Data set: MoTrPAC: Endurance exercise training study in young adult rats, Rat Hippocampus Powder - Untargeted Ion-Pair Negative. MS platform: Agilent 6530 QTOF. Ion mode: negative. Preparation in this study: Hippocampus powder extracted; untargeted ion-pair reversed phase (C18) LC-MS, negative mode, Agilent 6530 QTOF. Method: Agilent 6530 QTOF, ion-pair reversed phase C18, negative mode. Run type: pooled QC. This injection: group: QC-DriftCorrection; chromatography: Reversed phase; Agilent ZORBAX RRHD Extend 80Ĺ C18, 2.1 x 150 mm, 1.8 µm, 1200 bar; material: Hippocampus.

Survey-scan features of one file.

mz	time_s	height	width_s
665.157	142	1.7e3	8
617.114	142	1.7e3	22
457.126	142	1.6e3	10
683.273	142	1.4e3	7
570.145	142	1.4e3	5
618.221	142	1.4e3	14
659.141	142	1.3e3	7
689.136	142	1.2e3	11
518.245	143	4.4e3	9
130.088	143	4.2e3	9
487.090	143	4.1e3	10
289.184	143	4.0e3	8
523.157	143	3.8e3	10
702.293	143	3.4e3	7
643.173	143	3.3e3	10
714.246	143	3.3e3	8
288.076	143	3.0e3	16
720.266	143	2.8e3	7
564.182	143	2.7e3	8
612.204	143	2.5e3	8
459.126	143	2.4e3	12
665.304	143	2.4e3	7
565.182	143	2.2e3	10
595.339	143	2.2e3	6
601.272	143	2.0e3	7
796.252	143	1.9e3	8
325.985	143	1.8e3	9
671.323	143	1.8e3	9
377.124	143	1.6e3	10
454.217	143	1.6e3	5
878.254	143	1.6e3	5
371.189	143	1.4e3	7
708.311	143	1.4e3	5
569.184	143	1.4e3	8
784.294	143	1.4e3	7
534.217	143	1.3e3	9
689.298	143	1.3e3	6
707.120	143	1.3e3	4
699.116	143	1.3e3	23
651.192	143	1.3e3	7
682.257	143	1.3e3	8
423.081	143	1.2e3	18
576.155	143	1.2e3	9
365.169	144	4.9e3	9
430.077	144	4.7e3	11
558.164	144	4.3e3	9
441.153	144	4.2e3	13
594.229	144	3.9e3	8
589.319	144	3.7e3	7
442.262	144	3.4e3	9
583.300	144	3.1e3	7
567.190	144	3.0e3	8
110.025	144	2.8e3	9
448.195	144	2.7e3	6
543.199	144	2.4e3	9
530.199	144	2.4e3	7
412.113	144	2.3e3	9
600.251	144	2.3e3	8
536.218	144	2.0e3	9
607.292	144	1.8e3	4
111.021	144	1.7e3	13
776.207	144	1.6e3	9
200.057	144	1.6e3	11
100.934	144	1.6e3	15
742.397	144	1.6e3	5
452.208	144	1.5e3	7
849.352	144	1.5e3	5
640.166	144	1.5e3	10
215.065	144	1.5e3	17
855.368	144	1.5e3	7
683.123	144	1.4e3	7
606.179	144	1.4e3	8
867.326	144	1.3e3	5
368.077	144	1.3e3	9
616.220	144	1.3e3	10
621.131	144	1.3e3	16
688.182	144	1.2e3	7
747.308	144	1.2e3	5
468.056	144	1.2e3	18
599.141	144	1.2e3	20
549.216	145	5.5e3	10
402.159	145	4.3e3	11
212.091	145	3.6e3	18
696.276	145	3.0e3	8
555.235	145	2.7e3	10
647.183	145	2.4e3	12
524.265	145	2.0e3	7
523.055	145	1.9e3	12
718.252	145	1.8e3	7
676.233	145	1.8e3	14
778.277	145	1.7e3	8
725.176	145	1.6e3	10
465.148	145	1.5e3	8
827.219	145	1.5e3	9
493.109	145	1.5e3	7
492.092	145	1.5e3	13
306.054	145	1.4e3	10
641.172	145	1.3e3	6
115.921	145	1.3e3	16
571.199	145	1.2e3	7
656.174	145	1.2e3	7
478.142	146	4.7e3	13
472.125	146	3.9e3	12
540.045	146	2.2e3	12
662.189	146	2.2e3	8
500.126	146	1.8e3	13
815.259	146	1.5e3	6
707.204	146	1.5e3	11
594.081	146	1.4e3	14
831.227	146	1.3e3	6
676.137	146	1.2e3	10
484.161	146	1.2e3	15
625.202	147	4.5e3	11
130.944	147	4.2e3	21
509.113	147	4.1e3	13
512.080	147	3.8e3	14
631.219	147	3.1e3	12
370.080	147	2.7e3	26
623.133	147	2.3e3	21
514.075	147	2.2e3	13
536.058	147	2.2e3	16
545.045	147	1.7e3	14
114.935	147	1.6e3	21
738.176	147	1.5e3	9
781.121	147	1.5e3	11
698.117	147	1.3e3	8
554.127	148	3.5e3	13
576.110	148	3.0e3	14
560.148	148	2.8e3	13
99.926	148	2.7e3	20
124.007	148	2.7e3	14
543.050	148	2.5e3	15
378.118	148	1.6e3	7
446.067	148	1.6e3	23
692.054	148	1.4e3	7
591.071	148	1.4e3	10
591.116	148	1.4e3	15
574.095	148	1.3e3	16
634.062	148	1.2e3	13
117.929	149	2.9e3	18
534.073	149	2.4e3	9
407.067	149	2.1e3	16
588.067	149	1.7e3	12
696.123	149	1.3e3	12
360.999	150	4.6e3	16
401.052	150	4.0e3	9
134.047	150	3.3e3	10
423.034	150	3.1e3	11
483.055	150	2.3e3	8
416.017	150	2.0e3	17
429.050	150	1.6e3	9
443.002	150	1.6e3	19
612.044	150	1.4e3	11
458.103	150	1.4e3	7
585.099	150	1.3e3	11
441.007	151	3.1e3	9
505.037	151	2.5e3	12
538.988	151	1.9e3	6
382.981	151	1.6e3	17
616.077	151	1.5e3	7
347.047	151	1.4e3	18
710.043	151	1.3e3	8
518.990	151	1.2e3	9
523.011	152	1.9e3	8
545.012	152	1.5e3	15
540.971	152	1.4e3	6
439.006	152	1.3e3	8
614.984	152	1.2e3	9
516.992	153	1.8e3	19
463.011	154	2.4e3	28
620.997	154	1.9e3	7
476.964	154	1.2e3	14
398.982	155	1.5e3	25
482.982	155	1.2e3	25
720.958	156	1.4e3	9
299.007	157	2.0e3	18
456.995	157	1.4e3	17
478.984	157	1.3e3	15
556.970	158	3.2e3	22
480.985	158	2.8e3	25
638.970	158	2.0e3	20
580.983	158	1.4e3	12
662.987	158	1.4e3	20
474.969	159	2.3e3	16
574.954	159	1.5e3	5
674.941	159	1.2e3	16
374.993	161	1.7e3	20
576.937	161	1.3e3	17
614.924	161	1.2e3	16
217.004	162	2.8e3	25
498.982	162	1.9e3	22
598.957	162	1.7e3	22
562.988	162	1.5e3	15
574.946	163	1.5e3	15
514.956	163	1.2e3	18
422.999	164	1.8e3	17
392.965	164	1.5e3	16
550.888	164	1.2e3	19
680.964	164	1.2e3	6
234.976	165	1.6e3	24
